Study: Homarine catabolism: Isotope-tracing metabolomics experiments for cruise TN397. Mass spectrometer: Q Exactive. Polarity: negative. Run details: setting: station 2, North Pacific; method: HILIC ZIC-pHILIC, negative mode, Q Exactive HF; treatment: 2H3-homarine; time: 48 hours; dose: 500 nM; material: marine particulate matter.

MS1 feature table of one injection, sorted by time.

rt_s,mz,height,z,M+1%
1491,106.0161,5.7e4,-,-
1491,117.0448,5.5e4,-,-
1491,219.0884,5.4e4,-,-
1492,126.0298,2.6e5,-,-
1492,61.0018,2.4e5,-,-
1493,132.0557,5.1e5,-,-
1493,172.0621,6.2e4,-,-
1493,125.0710,6.0e4,-,-
1494,120.0193,2.3e5,-,-
1494,122.0237,9.7e4,-,-
1494,88.0392,7.9e4,-,-
1494,123.0077,5.8e4,-,-
1494,172.0509,5.7e4,-,-
1494,137.0347,5.5e5,-,-
1494,87.0076,4.2e5,-,-
1494,123.0189,3.4e5,-,-
1494,68.0242,5.8e4,-,-
1494,122.0430,5.7e4,-,-
1495,139.0503,3.3e5,-,-
1495,112.9982,2.6e5,-,-
1496,172.0067,6.0e4,-,-
1497,98.9657,2.1e5,-,-
1497,89.0232,1.7e5,-,-
1497,139.0139,1.2e5,-,-
